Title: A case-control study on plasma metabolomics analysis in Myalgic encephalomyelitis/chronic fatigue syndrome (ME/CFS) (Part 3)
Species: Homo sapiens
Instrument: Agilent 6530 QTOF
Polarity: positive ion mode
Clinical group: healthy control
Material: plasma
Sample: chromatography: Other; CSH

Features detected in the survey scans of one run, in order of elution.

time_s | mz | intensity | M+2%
290 | 698.556 | 3.1e3 | -
291 | 1535.144 | 1.1e4 | 52
291 | 1638.140 | 1.0e4 | 86
291 | 933.438 | 8.6e3 | 39
291 | 188.055 | 7.0e3 | -
291 | 932.479 | 5.7e3 | -
291 | 728.531 | 5.7e3 | -
291 | 912.521 | 5.1e3 | -
291 | 991.411 | 4.7e3 | -
291 | 381.287 | 3.6e3 | -
291 | 162.120 | 3.0e3 | -
291 | 797.588 | 2.6e3 | -
291 | 1013.446 | 2.8e3 | -
291 | 545.925 | 2.5e3 | -
292 | 661.528 | 8.6e3 | -
292 | 716.564 | 8.2e3 | -
292 | 404.387 | 6.6e3 | -
292 | 386.377 | 6.2e3 | -
292 | 913.557 | 5.4e3 | -
292 | 741.546 | 4.3e3 | -
292 | 718.550 | 3.3e3 | -
292 | 200.077 | 3.3e3 | -
292 | 914.411 | 3.3e3 | -
292 | 426.205 | 2.8e3 | -
292 | 1539.138 | 2.7e3 | -
292 | 760.574 | 2.5e3 | -
292 | 236.166 | 1.0e4 | -
292 | 854.557 | 6.8e3 | -
292 | 548.922 | 3.0e3 | -
292 | 138.906 | 2.5e3 | -
293 | 653.551 | 7.2e3 | -
293 | 740.553 | 7.0e3 | -
293 | 854.454 | 6.8e3 | -
293 | 820.582 | 4.2e3 | -
293 | 383.325 | 3.7e3 | -
293 | 138.126 | 3.6e3 | -
293 | 381.297 | 3.4e3 | -
293 | 338.338 | 2.6e3 | -
293 | 755.599 | 1.2e4 | -
293 | 1210.809 | 1.2e4 | 39
293 | 439.212 | 1.2e4 | -
293 | 417.368 | 8.0e3 | -
293 | 836.555 | 7.9e3 | -
293 | 880.590 | 6.7e3 | -
293 | 197.176 | 6.3e3 | -
293 | 856.456 | 5.5e3 | -
293 | 903.579 | 5.0e3 | -
293 | 413.268 | 4.7e3 | -
293 | 429.371 | 4.0e3 | -
293 | 153.136 | 3.4e3 | -
293 | 338.093 | 3.2e3 | -
293 | 152.048 | 2.7e3 | -
294 | 417.372 | 7.7e3 | -
294 | 885.546 | 6.2e3 | -
294 | 242.120 | 3.2e3 | -
294 | 592.944 | 2.9e3 | -
294 | 301.142 | 9.3e3 | -
294 | 735.560 | 7.5e3 | -
294 | 228.207 | 6.9e3 | -
294 | 413.264 | 4.2e3 | -
294 | 1237.819 | 2.8e3 | -
295 | 479.391 | 1.1e4 | -
295 | 255.233 | 4.5e3 | -
295 | 136.068 | 3.4e3 | -
295 | 323.194 | 3.0e3 | -
295 | 381.287 | 3.0e3 | -
295 | 550.415 | 1.2e4 | -
295 | 352.247 | 3.4e3 | -
295 | 606.974 | 3.2e3 | -
295 | 908.451 | 2.8e3 | -
295 | 521.894 | 2.6e3 | -
296 | 754.540 | 8.8e3 | -
296 | 1284.375 | 5.9e3 | 79
296 | 865.520 | 4.5e3 | -
296 | 1536.096 | 3.9e3 | -
296 | 1511.149 | 3.8e3 | 59
296 | 1096.832 | 3.5e3 | -
296 | 1294.404 | 3.1e3 | -
296 | 923.471 | 3.0e3 | -
296 | 151.094 | 2.4e3 | -
297 | 793.588 | 1.1e4 | -
297 | 1574.139 | 4.4e3 | -
297 | 920.468 | 3.5e3 | 92
297 | 275.277 | 3.4e3 | -
297 | 283.262 | 3.4e3 | -
297 | 1485.129 | 2.4e3 | -
297 | 1614.138 | 1.2e4 | -
297 | 805.051 | 1.1e4 | -
297 | 1689.000 | 1.0e4 | -
297 | 1552.123 | 6.4e3 | 48
297 | 1546.085 | 5.9e3 | -
297 | 1579.098 | 4.0e3 | -
297 | 1644.069 | 3.8e3 | -
297 | 1537.119 | 3.7e3 | -
297 | 801.562 | 3.0e3 | -
297 | 1577.605 | 3.0e3 | -
297 | 1224.300 | 2.5e3 | -
297 | 794.062 | 2.4e3 | -
298 | 1195.326 | 8.3e3 | -
298 | 755.588 | 7.5e3 | -
298 | 1575.613 | 6.4e3 | -
298 | 1646.080 | 5.5e3 | -
298 | 899.656 | 4.8e3 | -
298 | 742.591 | 4.4e3 | -
298 | 1570.114 | 3.8e3 | -
298 | 258.100 | 3.0e3 | -
298 | 818.578 | 2.8e3 | -
298 | 921.465 | 2.6e3 | -
298 | 728.563 | 2.6e3 | -
298 | 1487.148 | 7.8e3 | 48
298 | 1304.438 | 6.3e3 | 37
298 | 1586.609 | 5.2e3 | 82
298 | 1020.500 | 3.5e3 | -
298 | 800.579 | 3.2e3 | -
298 | 790.248 | 2.6e3 | -
298 | 1411.278 | 2.4e3 | -
299 | 1612.120 | 6.3e3 | -
299 | 722.515 | 5.3e3 | -
299 | 814.547 | 4.7e3 | -
299 | 778.568 | 3.9e3 | -
299 | 228.105 | 3.1e3 | -
299 | 228.205 | 3.1e3 | -
299 | 1504.078 | 2.8e3 | -
299 | 1209.337 | 2.5e3 | -
299 | 1671.087 | 2.4e3 | -
300 | 1594.136 | 8.2e3 | -
300 | 1654.109 | 6.5e3 | 57
300 | 1595.111 | 6.0e3 | -
300 | 888.528 | 5.1e3 | 44
300 | 1602.135 | 5.1e3 | -
300 | 1619.138 | 3.1e3 | -
300 | 1600.128 | 2.8e3 | -
300 | 187.063 | 5.8e3 | -
300 | 508.864 | 5.7e3 | -
300 | 727.568 | 3.7e3 | -
300 | 255.232 | 2.9e3 | -
300 | 911.579 | 2.7e3 | -
301 | 793.051 | 5.3e3 | -
301 | 1666.003 | 5.2e3 | -
301 | 566.938 | 4.7e3 | -
301 | 802.591 | 4.1e3 | -
301 | 1184.333 | 3.7e3 | -
301 | 1621.100 | 3.6e3 | -
301 | 1607.097 | 2.9e3 | -
301 | 1622.084 | 2.9e3 | -
301 | 1490.116 | 7.6e3 | 50
301 | 700.571 | 5.6e3 | -
301 | 1171.325 | 4.6e3 | -
301 | 1463.145 | 4.2e3 | -
301 | 1545.127 | 3.2e3 | -
301 | 803.605 | 2.8e3 | -
302 | 748.528 | 4.1e3 | -
302 | 1550.604 | 3.8e3 | -
302 | 1528.117 | 7.6e3 | -
302 | 875.661 | 3.8e3 | -
302 | 1563.613 | 3.2e3 | -
303 | 1548.126 | 1.1e4 | -
303 | 796.547 | 8.5e3 | -
303 | 1280.438 | 7.0e3 | -
303 | 1642.005 | 6.8e3 | -
303 | 1528.610 | 5.0e3 | -
303 | 1185.332 | 4.7e3 | -
303 | 494.564 | 3.5e3 | -
303 | 1218.282 | 2.9e3 | -
303 | 1479.133 | 2.8e3 | -
303 | 1530.107 | 2.4e3 | -
303 | 1538.611 | 1.3e4 | -
303 | 1596.082 | 6.9e3 | -
303 | 1648.129 | 3.7e3 | -
303 | 778.037 | 3.7e3 | -
303 | 1645.020 | 3.4e3 | -
303 | 1597.575 | 2.8e3 | -
304 | 769.563 | 8.3e3 | -
304 | 777.540 | 3.7e3 | -
304 | 890.581 | 3.3e3 | -
304 | 996.498 | 2.7e3 | -
304 | 1568.596 | 5.3e3 | -
304 | 1529.113 | 4.3e3 | -
304 | 1527.119 | 4.0e3 | -
304 | 742.580 | 3.2e3 | -
304 | 1497.130 | 2.8e3 | -
304 | 1535.595 | 2.6e3 | -
305 | 629.549 | 1.2e4 | -
305 | 1598.077 | 6.6e3 | -
305 | 1281.441 | 5.4e3 | -
305 | 1188.309 | 3.9e3 | -
305 | 1529.614 | 2.9e3 | -
306 | 1498.094 | 8.3e3 | 51
306 | 1640.996 | 7.5e3 | -
306 | 739.573 | 7.2e3 | -
306 | 1540.608 | 6.0e3 | -
306 | 1552.616 | 3.8e3 | -
306 | 1646.029 | 2.5e3 | -
306 | 1642.998 | 7.3e3 | 66
306 | 1578.151 | 6.5e3 | -
306 | 822.585 | 6.2e3 | -
306 | 848.533 | 2.7e3 | -
307 | 370.365 | 5.3e3 | -
307 | 794.059 | 4.6e3 | -
307 | 1172.335 | 4.1e3 | -
